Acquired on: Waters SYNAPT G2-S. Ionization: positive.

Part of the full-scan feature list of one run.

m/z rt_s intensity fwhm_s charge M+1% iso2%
373.147 333 3.0e3 20 - - -
196.976 333 1.1e3 29 - - -
115.965 333 9.0e2 97 - - -
298.107 338 2.2e3 17 - - -
415.157 338 9.1e2 28 - - -
473.235 341 2.2e3 32 - - -
391.134 341 2.1e3 29 - - -
214.987 341 1.6e3 54 - - -
345.206 346 3.2e3 26 - - -
239.128 346 2.8e3 21 - - -
261.111 346 2.6e3 24 - - -
223.133 346 2.6e3 25 - - -
149.060 346 2.1e3 41 - - -
443.187 346 1.4e3 41 - - -
327.170 346 1.3e3 24 - - -
187.073 346 9.6e2 29 - - -
425.142 350 3.4e3 24 - - -
467.189 350 3.4e3 46 - - -
209.116 350 3.1e3 21 - - -
485.199 350 2.1e3 45 - - -
423.163 350 1.9e3 42 - - -
488.250 350 1.9e3 21 - - -
151.076 353 3.5e3 21 - - -
499.214 353 2.5e3 41 - - -
309.131 353 2.1e3 34 - - -
247.133 353 1.9e3 67 - - -
571.311 353 1.7e3 17 - - -
481.207 353 1.7e3 29 - - -
236.169 353 1.1e3 29 - - -
425.180 358 1.2e3 41 - - -
433.146 362 3.5e3 26 - - -
141.019 362 1.3e3 29 - - -
247.094 367 3.7e3 26 - - -
478.264 367 3.3e3 29 - - -
229.124 367 3.1e3 17 - - -
263.127 367 3.1e3 50 - - -
161.097 367 3.0e3 29 - - -
217.123 367 2.8e3 45 - - -
128.062 367 2.7e3 66 - - -
471.219 367 2.7e3 62 - - -
117.070 367 2.4e3 55 - - -
259.131 367 1.7e3 45 - - -
572.306 370 3.8e3 29 - - -
221.154 370 3.5e3 66 - - -
360.183 370 3.1e3 29 - - -
363.179 370 3.1e3 67 - - -
233.154 370 2.2e3 38 - - -
219.138 370 2.0e3 83 - - -
157.102 370 1.9e3 79 - - -
135.081 370 1.8e3 46 - - -
143.086 370 1.6e3 75 - - -
182.118 370 1.6e3 38 - - -
183.118 370 1.3e3 83 - - -
118.066 375 3.3e3 59 - - -
129.069 375 3.3e3 46 - - -
172.976 375 3.2e3 62 - - -
177.128 375 3.2e3 21 - - -
130.050 375 2.9e3 59 - - -
165.070 375 2.5e3 55 - - -
203.143 375 2.2e3 63 - - -
232.997 375 2.0e3 92 - - -
152.062 375 2.0e3 21 - - -
307.152 375 1.9e3 101 - - -
211.148 375 1.6e3 34 - - -
155.086 375 1.5e3 74 - - -
187.112 375 1.3e3 50 - - -
514.264 379 3.8e3 33 - - -
526.262 379 3.3e3 34 - - -
171.117 379 3.1e3 76 - - -
493.166 379 3.1e3 21 - - -
233.117 379 2.7e3 63 - - -
427.193 379 2.3e3 38 - - -
213.164 379 2.2e3 62 - - -
289.179 379 2.2e3 50 - - -
197.132 379 1.9e3 55 - - -
333.205 379 1.3e3 62 - - -
227.180 379 1.1e3 38 - - -
499.249 383 3.6e3 33 - - -
321.167 383 3.3e3 75 - - -
339.178 383 2.9e3 50 - - -
509.235 383 2.6e3 41 - - -
335.147 383 2.4e3 34 - - -
285.184 383 2.3e3 67 - - -
441.173 383 2.2e3 29 - - -
401.213 383 2.2e3 50 - - -
319.152 383 2.2e3 55 - - -
525.230 383 1.8e3 67 - - -
351.214 383 1.8e3 67 - - -
539.283 383 1.6e3 55 - - -
447.161 383 1.5e3 41 - - -
252.159 383 1.4e3 29 - - -
311.182 383 1.0e3 34 - - -
409.183 388 3.9e3 55 - - -
449.177 388 3.9e3 38 - - -
411.235 388 3.9e3 17 - - -
335.185 388 3.8e3 22 - - -
159.117 388 3.8e3 76 - - -
605.255 388 3.3e3 21 - - -
119.086 388 2.9e3 76 - - -
247.169 388 2.9e3 75 - - -
229.159 388 2.6e3 38 - - -
259.168 388 2.2e3 29 - - -
185.133 388 1.8e3 79 - - -
333.167 388 1.8e3 55 - - -
463.231 388 1.8e3 62 - - -
205.123 388 1.6e3 50 - - -
163.112 388 1.6e3 87 - - -
189.127 388 1.5e3 67 - - -
305.171 388 1.4e3 58 - - -
107.086 391 3.8e3 43 - - -
261.147 391 3.7e3 29 - - -
353.229 391 3.3e3 33 - - -
249.147 391 3.0e3 22 - - -
371.257 391 3.0e3 29 - - -
551.245 391 2.7e3 41 - - -
337.162 391 2.6e3 59 - - -
399.201 391 2.4e3 29 - - -
335.222 391 2.1e3 29 - - -
393.188 391 2.1e3 38 - - -
109.102 396 2.7e3 72 - - -
245.154 396 2.7e3 41 - - -
536.250 396 2.6e3 66 - - -
367.210 396 2.1e3 63 - - -
302.140 396 1.8e3 26 - - -
249.185 396 1.8e3 76 - - -
555.278 396 1.5e3 24 - - -
301.142 396 1.3e3 67 - - -
429.209 400 3.3e3 22 - - -
263.162 400 3.3e3 41 - - -
238.096 400 2.7e3 21 - - -
151.076 400 2.4e3 29 - - -
507.218 400 1.5e3 43 - - -
307.189 400 1.5e3 87 - - -
193.122 405 3.8e3 50 - - -
395.204 405 3.3e3 24 - - -
386.290 405 3.2e3 21 - - -
553.261 405 3.0e3 50 - - -
635.341 405 2.9e3 29 - - -
463.194 405 2.5e3 46 - - -
267.123 405 2.4e3 21 - - -
377.194 405 2.3e3 75 - - -
291.159 405 2.0e3 54 - - -
351.178 405 1.9e3 21 - - -
363.215 405 1.3e3 38 - - -
525.266 405 1.2e3 25 - - -
169.103 405 1.2e3 34 - - -
375.214 405 1.2e3 45 - - -
133.064 405 1.1e3 162 - - -
495.220 408 3.6e3 43 - - -
393.224 408 3.3e3 72 - - -
147.117 408 3.0e3 83 - - -
421.220 408 2.7e3 21 - - -
419.241 408 2.5e3 21 - - -
273.185 408 2.3e3 16 - - -
537.264 408 2.0e3 46 - - -
347.183 408 1.9e3 51 - - -
425.214 408 1.7e3 51 - - -
191.144 408 1.6e3 46 - - -
439.229 408 1.5e3 46 - - -
259.131 408 1.3e3 25 - - -
365.229 408 1.0e3 33 - - -
354.134 412 3.9e3 25 - - -
207.174 412 3.3e3 29 - - -
175.149 412 2.7e3 67 - - -
141.070 412 2.4e3 63 - - -
137.133 412 2.4e3 24 - - -
383.204 412 1.6e3 26 - - -
243.211 412 1.3e3 21 - - -
279.093 412 1.2e3 122 - - -
414.269 412 1.1e3 37 - - -
373.199 412 9.5e2 41 - - -
365.194 417 3.8e3 41 - - -
381.261 417 3.6e3 17 - - -
395.240 417 3.5e3 63 - - -
399.325 417 3.5e3 13 - - -
541.297 417 2.9e3 24 - - -
391.209 417 2.7e3 67 - - -
217.121 417 2.3e3 25 - - -
377.230 417 2.2e3 37 - - -
336.157 417 2.0e3 38 - - -
372.218 417 1.7e3 21 - - -
521.270 417 1.7e3 21 - - -
435.235 417 1.4e3 17 - - -
417.225 417 1.1e3 42 - - -
567.277 420 3.9e3 17 - - -
321.258 420 3.7e3 22 - - -
199.149 420 3.1e3 62 - - -
309.168 420 3.1e3 38 - - -
457.240 420 3.0e3 21 - - -
337.199 420 3.0e3 29 - - -
215.180 420 2.5e3 50 - - -
173.133 420 2.4e3 79 - - -
251.164 420 2.3e3 42 - - -
467.224 420 2.3e3 37 - - -
261.184 420 2.1e3 49 - - -
362.199 425 8.8e2 25 - - -
525.304 425 8.1e2 25 - - -
250.178 429 2.4e3 15 - - -
140.069 429 1.8e3 53 - - -
519.257 429 1.2e3 15 - - -
